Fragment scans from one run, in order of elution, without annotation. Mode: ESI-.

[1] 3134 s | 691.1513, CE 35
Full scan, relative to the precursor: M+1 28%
```
259.244;0.055
515.486;0.122
532.339;0.054
589.316;0.225
590.274;1.000
591.385;0.239
615.340;0.051
629.508;0.043
631.022;0.052
647.303;0.073
658.204;0.139
659.328;0.062
672.221;0.053
673.246;0.199
```

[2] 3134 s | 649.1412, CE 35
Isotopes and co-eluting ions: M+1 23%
```
473.407;0.183
587.574;0.156
588.213;0.124
589.298;1.000
605.833;0.065
606.707;0.080
607.350;0.385
631.370;0.068
```

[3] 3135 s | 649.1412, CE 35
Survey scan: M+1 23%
```
283.323;0.049
296.333;0.042
310.981;0.047
315.076;0.043
327.306;0.124
356.957;0.073
417.231;0.067
443.480;0.045
473.327;0.316
474.345;0.583
475.356;0.500
487.104;0.055
489.499;0.146
505.284;1.000
517.692;0.074
519.233;0.221
582.920;0.053
587.114;0.055
588.249;0.076
589.233;0.082
590.420;0.248
591.545;0.199
603.338;0.047
609.342;0.093
623.544;0.069
632.363;0.348
633.410;0.212
636.204;0.113
```

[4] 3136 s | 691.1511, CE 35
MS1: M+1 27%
```
515.391;0.056
532.317;0.070
589.276;0.201
590.330;1.000
591.330;0.141
658.132;0.124
673.270;0.124
```

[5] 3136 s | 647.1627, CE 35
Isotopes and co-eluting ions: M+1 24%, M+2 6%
```
587.172;1.000
605.152;0.319
```

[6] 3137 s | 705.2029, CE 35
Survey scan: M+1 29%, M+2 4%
```
587.234;0.076
588.241;0.208
647.464;0.040
660.007;0.081
661.224;0.349
662.234;1.000
687.213;0.118
688.311;0.421
```

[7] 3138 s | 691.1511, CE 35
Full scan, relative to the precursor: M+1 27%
```
515.354;0.088
532.156;0.049
589.283;0.222
590.309;1.000
591.388;0.129
631.304;0.062
658.201;0.063
673.090;0.095
```

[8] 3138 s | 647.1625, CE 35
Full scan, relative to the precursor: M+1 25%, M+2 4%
```
587.146;1.000
605.152;0.299
```

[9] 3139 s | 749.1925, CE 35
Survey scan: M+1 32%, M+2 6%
```
346.293;0.045
371.125;0.068
389.049;0.041
415.097;0.157
429.096;0.045
457.202;0.056
523.846;0.041
527.218;0.069
533.635;0.044
545.162;0.047
574.615;0.084
587.218;0.063
589.078;0.101
615.267;0.056
630.315;0.053
648.535;0.062
663.350;0.257
665.412;0.063
689.100;0.129
690.836;0.246
702.358;0.086
703.280;0.061
704.420;0.070
705.244;0.058
707.218;1.000
709.183;0.193
733.298;0.175
```

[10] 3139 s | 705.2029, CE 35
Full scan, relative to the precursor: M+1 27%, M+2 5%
```
269.052;0.064
529.339;0.057
587.256;0.131
588.328;0.240
605.126;0.048
606.149;0.077
647.230;0.042
660.065;0.192
661.171;0.643
662.305;1.000
687.412;0.305
688.232;0.279
```

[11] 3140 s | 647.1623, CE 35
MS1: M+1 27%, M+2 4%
```
587.198;1.000
605.158;0.306
```

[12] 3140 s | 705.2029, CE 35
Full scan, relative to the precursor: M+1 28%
```
563.239;0.076
587.264;0.197
588.268;0.204
605.223;0.096
606.263;0.049
660.169;0.062
661.183;0.789
662.177;1.000
687.282;0.320
688.190;0.434
```

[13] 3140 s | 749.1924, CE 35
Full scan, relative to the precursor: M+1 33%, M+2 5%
```
371.233;0.176
385.072;0.093
415.199;0.361
418.429;0.042
457.282;0.058
502.937;0.060
523.655;0.041
554.351;0.050
574.364;0.108
589.167;0.081
630.266;0.082
647.357;0.077
660.553;0.069
661.294;0.042
662.858;0.055
663.518;0.102
665.421;0.077
690.212;0.080
691.352;0.165
705.113;0.052
706.321;0.092
707.279;1.000
709.220;0.188
732.531;0.157
733.498;0.081
```

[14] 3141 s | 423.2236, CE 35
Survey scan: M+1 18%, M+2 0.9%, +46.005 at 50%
```
161.085;0.124
291.159;1.000
```

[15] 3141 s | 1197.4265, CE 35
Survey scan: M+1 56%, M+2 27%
```
531.193;0.142
545.444;0.104
623.429;0.174
651.718;0.100
789.160;0.086
797.349;0.113
859.718;0.087
927.513;1.000
1017.137;0.325
1021.196;0.152
1021.813;0.350
1055.371;0.133
1107.400;0.125
1137.292;0.147
1179.376;0.747
```

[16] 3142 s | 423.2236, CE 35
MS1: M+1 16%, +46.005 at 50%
```
161.024;0.130
291.142;1.000
```

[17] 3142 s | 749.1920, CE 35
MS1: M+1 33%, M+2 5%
```
368.987;0.069
371.179;0.145
415.246;0.135
497.079;0.041
589.319;0.097
631.305;0.075
663.003;0.145
665.296;0.051
691.277;0.145
707.190;1.000
709.339;0.170
732.669;0.153
733.452;0.060
```

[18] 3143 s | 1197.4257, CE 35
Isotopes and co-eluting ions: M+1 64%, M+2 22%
```
527.304;0.442
545.604;0.140
563.062;0.447
589.307;0.246
695.405;0.213
765.347;0.217
918.978;0.477
927.433;1.000
1021.279;0.400
1035.158;0.309
1038.490;0.339
1153.558;0.343
1179.157;0.813
```

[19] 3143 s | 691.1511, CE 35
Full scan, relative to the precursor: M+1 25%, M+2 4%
```
239.151;0.045
259.259;0.116
275.876;0.042
402.341;0.058
412.993;0.062
484.223;0.060
485.389;0.054
515.348;0.346
516.483;0.181
541.651;0.063
590.286;0.151
591.274;0.490
597.210;0.116
605.444;0.048
613.146;0.066
615.305;0.269
616.271;0.050
629.096;0.098
631.225;0.198
641.415;0.069
646.198;0.063
647.461;0.365
648.389;0.136
656.975;0.048
659.318;0.878
660.553;0.100
673.331;1.000
674.213;0.131
```

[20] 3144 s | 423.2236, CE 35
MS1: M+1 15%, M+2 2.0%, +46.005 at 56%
```
161.048;0.132
291.174;1.000
```

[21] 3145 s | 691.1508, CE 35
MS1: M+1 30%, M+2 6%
```
257.050;0.104
259.070;0.196
402.108;0.074
515.220;0.731
568.367;0.063
569.322;0.073
587.161;0.067
589.336;0.076
590.222;0.105
591.314;0.620
602.417;0.067
605.333;0.067
606.172;0.064
615.307;0.399
629.242;0.193
631.112;0.275
632.329;0.103
641.168;0.191
645.386;0.064
647.214;0.469
648.284;0.259
649.326;0.137
655.334;0.190
659.253;1.000
660.273;0.130
661.285;0.203
673.308;0.947
674.291;0.291
```

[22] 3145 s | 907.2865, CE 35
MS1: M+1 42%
```
399.053;0.147
413.221;0.045
555.289;0.145
581.316;0.206
595.398;0.048
599.225;1.000
623.194;0.052
641.242;0.263
683.284;0.114
743.362;0.239
863.209;0.068
889.325;0.055
```

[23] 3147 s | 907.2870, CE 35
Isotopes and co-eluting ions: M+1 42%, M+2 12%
```
399.191;0.144
555.213;0.145
581.278;0.234
595.319;0.047
599.239;1.000
641.319;0.283
683.163;0.073
743.319;0.270
863.314;0.075
```

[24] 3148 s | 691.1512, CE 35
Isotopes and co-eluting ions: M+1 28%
```
516.325;0.047
517.371;1.000
589.205;0.047
617.353;0.049
631.342;0.065
633.412;0.143
648.274;0.059
649.389;0.172
657.202;0.093
660.385;0.111
661.231;0.168
674.481;0.123
675.300;0.590
```

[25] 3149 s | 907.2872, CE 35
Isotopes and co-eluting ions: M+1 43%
```
399.158;0.129
413.145;0.052
555.394;0.204
581.284;0.233
595.306;0.042
599.259;1.000
641.236;0.322
683.232;0.081
743.248;0.315
863.262;0.102
889.342;0.062
```

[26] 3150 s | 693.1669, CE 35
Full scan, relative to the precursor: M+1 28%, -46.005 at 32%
```
475.414;0.049
499.265;0.042
516.578;0.079
517.342;1.000
615.284;0.040
617.361;0.046
632.709;0.094
633.530;0.072
643.288;0.057
648.437;0.083
649.334;0.187
657.211;0.095
659.766;0.047
660.412;0.102
661.358;0.131
674.268;0.175
675.384;0.625
```

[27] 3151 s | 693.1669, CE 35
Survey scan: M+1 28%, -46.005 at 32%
```
517.395;1.000
518.423;0.193
617.277;0.050
633.427;0.154
634.431;0.069
643.310;0.061
649.405;0.097
657.266;0.096
658.253;0.051
661.339;0.126
675.201;0.350
676.378;0.121
```

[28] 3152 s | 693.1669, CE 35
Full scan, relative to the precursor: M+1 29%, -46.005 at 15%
```
517.352;1.000
617.367;0.047
633.262;0.143
643.407;0.050
648.314;0.094
649.289;0.211
657.292;0.107
660.241;0.083
661.308;0.124
671.007;0.049
674.403;0.119
675.408;0.531
```

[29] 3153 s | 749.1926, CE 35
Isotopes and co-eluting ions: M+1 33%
```
411.217;0.046
523.413;0.105
525.222;0.430
537.438;0.379
545.377;0.092
553.222;0.042
555.155;0.117
570.193;0.045
571.599;0.061
572.589;0.051
573.413;0.050
581.377;0.046
587.225;0.098
604.399;0.052
658.407;0.048
659.275;0.051
660.496;0.086
661.448;0.182
663.264;0.120
687.071;0.095
696.343;0.083
701.213;0.081
702.969;0.138
705.159;1.000
712.551;0.048
718.367;0.100
719.306;0.051
731.139;0.364
```

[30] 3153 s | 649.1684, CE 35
```
297.086;0.052
298.136;0.077
313.182;1.000
355.140;0.129
588.227;0.064
589.180;0.093
605.254;0.074
606.334;0.061
607.131;0.189
```

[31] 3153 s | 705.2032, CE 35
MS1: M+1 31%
```
587.235;0.224
605.181;0.072
619.192;0.064
645.207;0.044
647.200;0.054
661.191;1.000
687.222;0.404
```

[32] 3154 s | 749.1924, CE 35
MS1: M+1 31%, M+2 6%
```
521.273;0.110
523.325;0.081
525.260;0.523
537.272;0.761
545.376;0.058
546.090;0.061
555.216;0.248
555.818;0.055
563.505;0.089
564.410;0.058
572.472;0.103
573.553;0.064
583.143;0.056
637.358;0.062
659.193;0.084
661.320;0.326
663.282;0.131
675.344;0.057
681.332;0.124
687.349;0.096
701.360;0.133
703.135;0.364
704.975;1.000
718.564;0.072
719.347;0.069
727.080;0.086
730.442;0.145
731.373;0.174
```

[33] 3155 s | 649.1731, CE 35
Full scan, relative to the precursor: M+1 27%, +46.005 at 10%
```
297.098;0.043
298.094;0.085
313.153;1.000
355.100;0.117
588.185;0.060
589.219;0.087
605.163;0.042
606.363;0.061
607.291;0.186
```

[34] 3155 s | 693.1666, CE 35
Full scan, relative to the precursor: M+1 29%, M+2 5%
```
399.131;0.046
475.427;0.056
517.367;1.000
518.415;0.196
617.320;0.043
631.533;0.065
633.266;0.152
649.431;0.105
657.306;0.051
661.258;0.127
675.318;0.410
676.282;0.136
```

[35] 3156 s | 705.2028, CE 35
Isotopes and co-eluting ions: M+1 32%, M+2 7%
```
587.232;0.207
605.149;0.048
619.302;0.049
647.228;0.057
661.146;1.000
687.141;0.416
```

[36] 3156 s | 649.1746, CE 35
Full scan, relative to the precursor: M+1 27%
```
297.093;0.044
298.084;0.084
313.102;1.000
355.104;0.115
589.265;0.081
605.210;0.066
606.427;0.056
607.198;0.183
```

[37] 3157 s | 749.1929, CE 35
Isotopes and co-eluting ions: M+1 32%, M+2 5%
```
401.492;0.043
476.304;0.046
523.471;0.147
525.175;0.266
537.360;0.586
545.188;0.122
554.527;0.041
555.352;0.136
556.319;0.046
572.316;0.131
573.279;0.098
600.988;0.068
604.385;0.059
618.582;0.048
629.298;0.053
658.702;0.109
661.156;0.238
663.055;0.260
687.089;0.104
689.384;0.074
700.372;0.086
701.365;0.133
703.158;0.322
705.164;1.000
719.290;0.064
730.438;0.171
731.332;0.119
```

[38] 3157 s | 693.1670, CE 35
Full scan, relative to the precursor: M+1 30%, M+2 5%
```
399.038;0.060
517.340;1.000
518.446;0.151
589.441;0.044
633.234;0.166
643.127;0.057
649.431;0.108
657.402;0.082
661.258;0.132
674.575;0.048
675.258;0.651
676.262;0.079
```

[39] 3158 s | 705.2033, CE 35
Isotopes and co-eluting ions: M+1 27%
```
587.216;0.228
605.266;0.057
619.167;0.067
645.207;0.059
661.158;1.000
687.228;0.406
```

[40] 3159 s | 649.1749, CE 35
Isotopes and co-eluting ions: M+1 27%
```
284.121;0.047
297.019;0.054
298.110;0.112
299.130;0.129
300.082;0.043
313.099;1.000
314.102;0.728
355.168;0.118
356.120;0.129
473.299;0.224
518.161;0.048
589.207;0.104
590.249;0.122
607.138;0.134
608.217;0.334
631.297;0.048
```

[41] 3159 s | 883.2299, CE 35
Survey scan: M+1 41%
```
367.033;0.128
839.209;1.000
```

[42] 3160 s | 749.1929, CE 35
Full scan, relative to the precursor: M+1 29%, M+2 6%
```
523.226;0.345
525.309;0.754
537.169;0.554
538.440;1.000
545.060;0.601
554.120;0.422
555.140;0.279
558.637;0.360
564.844;0.288
567.038;0.379
588.084;0.265
589.927;0.266
599.296;0.494
600.446;0.278
609.341;0.295
659.301;0.376
664.217;0.295
687.412;0.265
689.266;0.409
692.882;0.391
701.434;0.370
702.214;0.431
705.340;0.870
706.258;0.911
727.803;0.391
730.355;0.394
731.364;0.579
732.320;0.714
```

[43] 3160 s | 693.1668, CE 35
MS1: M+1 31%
```
517.411;0.084
518.472;0.187
519.371;1.000
549.310;0.323
633.389;0.065
634.458;0.048
651.442;0.068
676.236;0.175
677.401;0.208
```

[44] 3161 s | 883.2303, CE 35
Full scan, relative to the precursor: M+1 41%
```
367.148;0.130
839.198;1.000
```

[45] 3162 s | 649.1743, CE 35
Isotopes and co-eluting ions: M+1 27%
```
297.086;0.048
298.128;0.119
299.128;0.140
313.146;1.000
314.125;0.928
354.973;0.100
356.143;0.114
473.343;0.173
474.425;0.044
518.045;0.066
589.349;0.087
590.263;0.132
607.251;0.119
608.169;0.376
```

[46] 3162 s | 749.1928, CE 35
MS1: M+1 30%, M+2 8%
```
341.352;0.139
523.214;0.525
524.286;0.394
525.212;0.489
526.341;0.302
537.159;0.319
538.518;0.215
555.219;0.153
556.250;0.540
563.430;0.200
573.407;0.148
609.161;0.326
658.675;0.212
662.430;0.320
663.876;0.369
688.293;0.131
689.450;0.347
690.564;0.411
702.779;0.131
704.371;0.327
705.285;0.663
706.286;0.285
707.253;0.145
714.169;0.145
720.326;0.196
727.845;0.129
731.226;1.000
732.375;0.680
```

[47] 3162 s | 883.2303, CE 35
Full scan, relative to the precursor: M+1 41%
```
367.085;0.116
368.149;0.069
839.512;0.329
840.274;1.000
```

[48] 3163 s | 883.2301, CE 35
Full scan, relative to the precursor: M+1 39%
```
367.113;0.135
839.080;1.000
```

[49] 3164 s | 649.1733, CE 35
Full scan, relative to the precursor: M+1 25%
```
297.120;0.042
298.173;0.106
299.058;0.097
313.148;1.000
314.217;0.829
355.013;0.094
356.196;0.121
473.375;0.102
518.011;0.050
589.490;0.062
590.303;0.123
607.359;0.148
608.274;0.350
```

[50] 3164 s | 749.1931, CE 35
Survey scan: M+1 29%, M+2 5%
```
417.158;0.171
522.519;0.227
523.270;0.559
524.335;0.210
525.300;0.411
526.334;0.544
529.265;0.333
537.282;0.636
538.444;0.333
545.218;0.272
546.072;0.274
583.314;0.172
588.196;0.274
589.694;0.425
599.409;0.232
614.119;0.218
659.510;0.445
660.205;0.258
664.017;0.417
688.403;0.251
701.372;0.687
704.140;0.280
705.444;0.328
706.179;1.000
706.974;0.184
719.395;0.235
731.177;0.366
732.375;0.484
```

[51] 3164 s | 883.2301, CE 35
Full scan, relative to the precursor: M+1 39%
```
367.178;0.086
368.194;0.063
839.505;0.180
840.236;1.000
```

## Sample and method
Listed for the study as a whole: Petroselinum crispum, blank sample
Acquired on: LTQ-FT (Thermo Fisher Scientific)
Sample: cultivar: Paramount; treatment: greenhouse grown, 34S labeled; organism: Petroselinum crispum; tissue: shoot
Data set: LC-MS analysis of parsley
